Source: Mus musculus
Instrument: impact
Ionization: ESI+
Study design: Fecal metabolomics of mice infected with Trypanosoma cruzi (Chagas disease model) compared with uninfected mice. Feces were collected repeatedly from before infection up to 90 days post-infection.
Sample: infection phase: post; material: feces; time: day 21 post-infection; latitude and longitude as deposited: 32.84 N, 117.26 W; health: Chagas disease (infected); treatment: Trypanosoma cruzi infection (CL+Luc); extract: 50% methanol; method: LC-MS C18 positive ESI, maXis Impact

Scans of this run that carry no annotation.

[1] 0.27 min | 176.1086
dominant [50-100%] at m/z 70.073.
major [15-50%] at m/z 98.068, 113.078.
minor [4-15%] at m/z 71.078, 84.051, 87.050, 114.062, 116.079, 128.076, 159.083.

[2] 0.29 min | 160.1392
dominant [50-100%] at m/z 103.031, 121.041, 133.041, 151.051, 160.139.
major [15-50%] at m/z 85.022, 101.067, 105.010, 115.031, 131.024.

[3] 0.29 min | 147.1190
dominant [50-100%] at m/z 84.088.
major [15-50%] at m/z 84.052.
minor [4-15%] at m/z 105.011, 119.026, 133.040.
trace [0-4%] at m/z 82.074, 84.966, 85.037, 102.099, 123.021.

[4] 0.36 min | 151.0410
dominant [50-100%] at m/z 87.000, 105.010, 123.020.
major [15-50%] at m/z 68.990, 100.031, 110.015, 128.025, 146.035.
minor [4-15%] at m/z 82.021, 118.041.

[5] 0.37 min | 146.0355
dominant [50-100%] at m/z 84.088.
major [15-50%] at m/z 84.052.
minor [4-15%] at m/z 84.967, 85.035, 86.998, 87.049, 98.980, 105.010, 107.008, 144.107.

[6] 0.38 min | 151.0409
dominant [50-100%] at m/z 87.000, 105.010, 123.020.
major [15-50%] at m/z 68.990, 96.995, 100.032, 118.042, 128.025, 146.036.
minor [4-15%] at m/z 82.021.

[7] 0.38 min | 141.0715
dominant [50-100%] at m/z 81.052, 93.052, 95.067.
major [15-50%] at m/z 105.009, 121.045.
minor [4-15%] at m/z 82.057, 87.000, 96.075, 123.061, 137.036.

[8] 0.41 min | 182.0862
dominant [50-100%] at m/z 91.061, 95.056, 119.055, 123.050, 131.025, 136.082, 149.035.
major [15-50%] at m/z 107.056, 113.014.
minor [4-15%] at m/z 105.051.

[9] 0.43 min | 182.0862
dominant [50-100%] at m/z 91.061, 119.055, 123.050, 131.025, 136.081, 149.035.
major [15-50%] at m/z 95.056, 105.051, 107.055, 113.015.

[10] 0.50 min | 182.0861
dominant [50-100%] at m/z 91.061, 119.055, 136.081.
major [15-50%] at m/z 95.056, 107.056, 123.050, 131.025, 149.035.
minor [4-15%] at m/z 105.051, 113.015.

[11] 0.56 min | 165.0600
dominant [50-100%] at m/z 84.967, 104.056, 159.037.
major [15-50%] at m/z 95.056, 102.977, 103.048, 105.052, 133.057, 154.991, 157.007.

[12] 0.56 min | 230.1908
dominant [50-100%] at m/z 100.082.
major [15-50%] at m/z 114.097, 131.026, 161.034, 177.026, 184.019, 187.013, 205.023.
minor [4-15%] at m/z 143.025, 206.027.

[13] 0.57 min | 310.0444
dominant [50-100%] at m/z 238.006, 256.018.
major [15-50%] at m/z 219.995.
minor [4-15%] at m/z 84.089, 86.103, 136.081, 162.059, 201.986, 239.010, 264.036.

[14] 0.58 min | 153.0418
dominant [50-100%] at m/z 87.000, 105.010.
major [15-50%] at m/z 68.991, 88.998, 104.057, 107.007, 110.041, 123.020, 128.026, 133.058.

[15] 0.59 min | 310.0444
dominant [50-100%] at m/z 238.006, 256.018.
major [15-50%] at m/z 219.996.
minor [4-15%] at m/z 84.087, 201.985, 236.045, 239.010, 250.027, 254.054, 264.038.

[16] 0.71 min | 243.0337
dominant [50-100%] at m/z 162.060.
major [15-50%] at m/z 134.066, 208.033, 226.043.
minor [4-15%] at m/z 116.054, 150.062, 163.064, 190.023, 236.028, 238.005.

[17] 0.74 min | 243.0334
dominant [50-100%] at m/z 162.061.
major [15-50%] at m/z 134.066, 190.023, 208.033, 226.043.
minor [4-15%] at m/z 116.056, 185.047, 218.015, 236.027, 238.008.

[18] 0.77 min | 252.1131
dominant [50-100%] at m/z 136.068.
major [15-50%] at m/z 137.052.
minor [4-15%] at m/z 120.088, 144.049, 149.077, 150.061, 161.074, 162.060, 163.057, 234.956.

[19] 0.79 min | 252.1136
dominant [50-100%] at m/z 136.068, 137.052.
major [15-50%] at m/z 162.060.
minor [4-15%] at m/z 118.073, 120.087, 134.066, 150.059, 178.055, 234.956, 238.003.

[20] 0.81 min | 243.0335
dominant [50-100%] at m/z 162.061.
major [15-50%] at m/z 134.066, 208.033, 226.043.
minor [4-15%] at m/z 116.056, 144.051, 190.024, 218.017, 236.027, 238.007.

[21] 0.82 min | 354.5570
dominant [50-100%] at m/z 162.060, 208.049.
major [15-50%] at m/z 199.045, 238.006, 254.038, 256.016.
minor [4-15%] at m/z 110.077, 163.064, 185.045, 219.997.

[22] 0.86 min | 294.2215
dominant [50-100%] at m/z 206.123.
major [15-50%] at m/z 107.056.
minor [4-15%] at m/z 72.089, 84.087, 120.086, 130.057, 149.066, 162.061, 207.126, 277.194.

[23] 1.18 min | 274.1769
dominant [50-100%] at m/z 234.956.
major [15-50%] at m/z 216.945, 252.967.
minor [4-15%] at m/z 84.089, 86.103, 107.055, 110.075, 146.065, 157.141, 198.934.

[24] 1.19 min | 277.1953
dominant [50-100%] at m/z 234.956.
major [15-50%] at m/z 198.936, 252.964.
minor [4-15%] at m/z 206.033, 206.124, 213.924, 216.944, 235.956, 236.954, 254.031.

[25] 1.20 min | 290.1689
dominant [50-100%] at m/z 204.001, 222.012.
major [15-50%] at m/z 86.104, 240.023.
minor [4-15%] at m/z 84.089, 98.983, 184.983, 185.990, 206.122, 260.045.

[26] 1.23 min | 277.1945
dominant [50-100%] at m/z 234.956.
major [15-50%] at m/z 198.937, 216.947, 236.953, 252.966.
minor [4-15%] at m/z 146.067, 206.122, 235.956, 236.018, 254.028.

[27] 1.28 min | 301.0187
dominant [50-100%] at m/z 186.096, 221.064.
major [15-50%] at m/z 108.074, 110.076, 185.088, 276.079.
minor [4-15%] at m/z 107.067, 146.018, 263.911, 294.092.

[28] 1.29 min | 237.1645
dominant [50-100%] at m/z 107.055, 234.956.
major [15-50%] at m/z 120.087, 198.935, 201.931, 203.942, 216.948, 220.137.
minor [4-15%] at m/z 169.937, 183.919.

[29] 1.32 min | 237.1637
dominant [50-100%] at m/z 107.056, 234.956.
major [15-50%] at m/z 220.137.
minor [4-15%] at m/z 72.088, 120.086, 169.938, 198.934, 203.944, 204.951, 216.946.

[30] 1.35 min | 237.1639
dominant [50-100%] at m/z 107.056, 234.956.
major [15-50%] at m/z 220.138.
minor [4-15%] at m/z 72.089, 108.059, 120.087, 149.066, 198.934, 203.942, 216.945.

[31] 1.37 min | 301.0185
dominant [50-100%] at m/z 185.087, 186.095, 221.063.
major [15-50%] at m/z 107.066, 108.075, 223.062, 248.944, 266.952.
minor [4-15%] at m/z 204.037, 230.938.

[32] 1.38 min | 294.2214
dominant [50-100%] at m/z 107.055, 206.123.
minor [4-15%] at m/z 72.088, 84.086, 149.064, 159.095, 207.125, 222.011, 254.037, 277.195.

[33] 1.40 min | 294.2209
dominant [50-100%] at m/z 206.122.
major [15-50%] at m/z 72.087, 107.055.
minor [4-15%] at m/z 120.088, 149.066, 204.004, 207.125, 240.023, 254.036, 277.195.

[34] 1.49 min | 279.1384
dominant [50-100%] at m/z 136.081.
major [15-50%] at m/z 116.076, 119.056, 123.084, 213.926, 234.955, 235.953, 236.954.
minor [4-15%] at m/z 91.061, 134.066.

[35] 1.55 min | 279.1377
dominant [50-100%] at m/z 136.081.
major [15-50%] at m/z 91.062, 100.082, 116.077, 235.957.
minor [4-15%] at m/z 118.094, 119.054, 169.937, 203.944, 213.925.

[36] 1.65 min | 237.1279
dominant [50-100%] at m/z 234.955.
major [15-50%] at m/z 107.056, 120.087, 203.943.
minor [4-15%] at m/z 166.091, 169.939, 174.989, 198.936, 201.927, 216.947.

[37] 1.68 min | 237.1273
dominant [50-100%] at m/z 234.956.
major [15-50%] at m/z 107.056, 120.087, 216.945.
minor [4-15%] at m/z 169.934, 174.993, 183.919, 198.935, 203.945, 220.136.

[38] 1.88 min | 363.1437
dominant [50-100%] at m/z 304.096.
major [15-50%] at m/z 260.107, 278.119, 305.099.
minor [4-15%] at m/z 86.103, 176.075, 232.112, 279.120, 323.875, 338.913.

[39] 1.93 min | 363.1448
dominant [50-100%] at m/z 278.118, 304.096.
major [15-50%] at m/z 86.044, 260.107.
minor [4-15%] at m/z 176.074, 205.101, 261.109, 305.098, 337.205, 338.908.

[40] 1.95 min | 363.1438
dominant [50-100%] at m/z 304.096.
major [15-50%] at m/z 86.042, 232.111, 260.104, 278.117, 305.099.
minor [4-15%] at m/z 111.061, 176.075, 219.080, 338.914.

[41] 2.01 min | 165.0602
dominant [50-100%] at m/z 84.967.
major [15-50%] at m/z 102.977, 123.051, 133.987, 142.991.
minor [4-15%] at m/z 115.975, 120.985, 134.985, 137.066, 144.986.

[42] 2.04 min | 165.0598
dominant [50-100%] at m/z 84.967.
major [15-50%] at m/z 123.051, 142.991.
minor [4-15%] at m/z 102.977, 103.060, 120.993, 133.987, 137.067, 148.045, 152.955.

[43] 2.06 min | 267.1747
dominant [50-100%] at m/z 137.065.
major [15-50%] at m/z 239.028, 257.039.
minor [4-15%] at m/z 120.087, 138.069, 179.076, 203.008, 221.018, 250.147.
trace [0-4%] at m/z 167.006.

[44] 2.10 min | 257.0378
dominant [50-100%] at m/z 234.956.
major [15-50%] at m/z 198.936, 216.943, 236.955, 248.946, 252.965.
minor [4-15%] at m/z 203.941, 212.922, 230.934, 239.027.

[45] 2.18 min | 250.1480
dominant [50-100%] at m/z 137.066, 234.956.
minor [4-15%] at m/z 122.042, 138.069, 144.086, 168.086, 179.076, 216.947, 239.031, 250.147.

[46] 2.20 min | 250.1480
dominant [50-100%] at m/z 137.065.
major [15-50%] at m/z 234.957.
minor [4-15%] at m/z 122.042, 138.070, 198.936, 250.151.
trace [0-4%] at m/z 144.086, 158.105, 179.076, 216.943.

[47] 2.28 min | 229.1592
dominant [50-100%] at m/z 86.103, 116.077.
major [15-50%] at m/z 70.073, 72.088.
minor [4-15%] at m/z 69.079, 84.968, 107.056, 110.077, 149.065, 200.952.

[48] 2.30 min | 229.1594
dominant [50-100%] at m/z 86.104, 116.076.
major [15-50%] at m/z 70.074, 72.089.
minor [4-15%] at m/z 84.967, 110.077, 123.049, 132.108, 174.994, 200.948.

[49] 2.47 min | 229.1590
dominant [50-100%] at m/z 86.104, 116.077.
major [15-50%] at m/z 70.073.
minor [4-15%] at m/z 72.089, 84.089, 107.056, 110.077, 149.064, 210.079.
trace [0-4%] at m/z 117.077.

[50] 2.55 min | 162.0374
dominant [50-100%] at m/z 116.056, 144.052.
major [15-50%] at m/z 89.045, 117.060, 134.066.
minor [4-15%] at m/z 106.072, 133.058, 143.042, 145.054, 146.066.

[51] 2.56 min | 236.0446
dominant [50-100%] at m/z 161.053, 162.060.
major [15-50%] at m/z 133.058, 178.055.
minor [4-15%] at m/z 134.066, 144.050, 163.063, 176.077, 210.049, 220.034.

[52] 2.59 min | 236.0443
dominant [50-100%] at m/z 162.061.
major [15-50%] at m/z 133.059, 144.050, 161.053, 178.055.
minor [4-15%] at m/z 134.066, 163.064, 210.049, 220.034, 228.058.

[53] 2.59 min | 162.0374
dominant [50-100%] at m/z 116.056, 144.051.
major [15-50%] at m/z 89.046, 107.056, 134.066.
minor [4-15%] at m/z 105.051, 106.072, 117.061, 133.059, 145.056.

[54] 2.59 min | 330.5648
dominant [50-100%] at m/z 162.061.
major [15-50%] at m/z 282.033.
minor [4-15%] at m/z 163.064, 208.066, 220.033, 238.043, 254.038, 256.054, 264.022, 300.043.

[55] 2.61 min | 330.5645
dominant [50-100%] at m/z 162.060.
major [15-50%] at m/z 264.022, 282.033.
minor [4-15%] at m/z 163.064, 208.066, 210.049, 220.033, 238.043, 254.037, 256.053.

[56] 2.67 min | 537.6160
dominant [50-100%] at m/z 162.061, 208.065, 282.033, 453.063.
major [15-50%] at m/z 190.055, 264.022, 454.067, 471.074.
minor [4-15%] at m/z 163.064, 300.043.

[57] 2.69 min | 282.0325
dominant [50-100%] at m/z 137.065.
major [15-50%] at m/z 86.104, 147.097.
minor [4-15%] at m/z 122.044, 138.068, 162.061, 214.105, 225.079, 238.045, 282.034.

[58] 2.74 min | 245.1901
dominant [50-100%] at m/z 162.060.
major [15-50%] at m/z 86.104, 144.050, 210.048, 228.060, 238.043.
minor [4-15%] at m/z 85.036, 134.066, 192.038, 220.034.

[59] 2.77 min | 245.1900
dominant [50-100%] at m/z 162.060.
major [15-50%] at m/z 86.104, 144.050, 210.048, 220.033, 228.058, 238.042.
minor [4-15%] at m/z 134.065, 230.085, 236.028.

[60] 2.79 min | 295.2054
dominant [50-100%] at m/z 107.056, 150.083, 206.122, 278.179.
major [15-50%] at m/z 136.082.
minor [4-15%] at m/z 84.088, 102.098, 161.113, 162.061, 207.126.
